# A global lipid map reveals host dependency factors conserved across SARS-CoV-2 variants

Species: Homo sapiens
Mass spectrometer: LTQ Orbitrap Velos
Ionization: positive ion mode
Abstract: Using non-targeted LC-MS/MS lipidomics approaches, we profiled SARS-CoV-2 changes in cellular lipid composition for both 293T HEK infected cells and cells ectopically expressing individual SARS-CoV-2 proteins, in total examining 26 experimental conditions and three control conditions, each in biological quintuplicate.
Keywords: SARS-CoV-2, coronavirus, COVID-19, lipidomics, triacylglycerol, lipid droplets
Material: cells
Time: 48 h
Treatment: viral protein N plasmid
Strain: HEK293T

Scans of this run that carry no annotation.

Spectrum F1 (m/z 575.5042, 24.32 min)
149.070 : 53
219.189 : 55
237.182 : 208
247.301 : 104
265.239 : 346
319.332 : 53
321.290 : 132
501.517 : 88
557.706 : 120
575.501 : 999

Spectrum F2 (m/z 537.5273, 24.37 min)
99.100 : 168
127.133 : 149
141.183 : 209
155.099 : 289
169.001 : 220
225.220 : 338
239.274 : 224
263.267 : 338
281.158 : 999
297.248 : 492

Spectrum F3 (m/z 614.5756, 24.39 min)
123.879 : 952
184.074 : 999
225.052 : 797
241.834 : 809
266.892 : 826
299.217 : 875
338.755 : 931
407.363 : 892
518.019 : 892
530.252 : 942

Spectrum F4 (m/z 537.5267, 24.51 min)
99.127 : 150
127.105 : 160
141.050 : 300
155.146 : 275
169.059 : 214
225.148 : 421
239.279 : 191
263.285 : 349
281.209 : 999
297.275 : 448

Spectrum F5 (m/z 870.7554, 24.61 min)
184.019 : 112
632.636 : 155
649.968 : 14
650.675 : 71
794.599 : 999
795.299 : 21
810.393 : 16
811.577 : 74
812.580 : 342
813.737 : 19

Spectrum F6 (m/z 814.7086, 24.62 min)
114.002 : 36
184.074 : 999
185.079 : 63
264.270 : 254
265.274 : 260
266.278 : 99
317.997 : 33
459.510 : 33
477.551 : 34
628.535 : 50

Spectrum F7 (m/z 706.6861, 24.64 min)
184.152 : 999
556.488 : 120
565.745 : 209
579.490 : 307
580.413 : 689
581.306 : 106
630.718 : 803
648.668 : 691
674.794 : 210
688.682 : 310

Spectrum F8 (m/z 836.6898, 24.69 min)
655.765 : 999
776.704 : 504
777.681 : 540

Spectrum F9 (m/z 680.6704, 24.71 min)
330.397 : 280
593.696 : 102
604.465 : 652
622.476 : 483
624.305 : 116
626.329 : 116
638.558 : 117
644.644 : 193
662.636 : 999
663.612 : 328

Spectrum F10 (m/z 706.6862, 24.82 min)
100.009 : 37
184.074 : 999
204.936 : 32
298.883 : 34
312.125 : 31
340.967 : 32
346.682 : 36
580.366 : 79
599.470 : 40

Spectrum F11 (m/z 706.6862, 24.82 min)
184.082 : 544
305.336 : 69
468.518 : 111
565.645 : 212
580.100 : 639
630.768 : 332
646.560 : 137
648.684 : 195
688.597 : 400
706.677 : 999

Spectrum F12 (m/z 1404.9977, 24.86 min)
545.607 : 424
754.249 : 546
795.829 : 719
839.440 : 889
857.479 : 548
1212.308 : 368
1339.479 : 398
1346.852 : 999
1349.087 : 829
1372.650 : 429
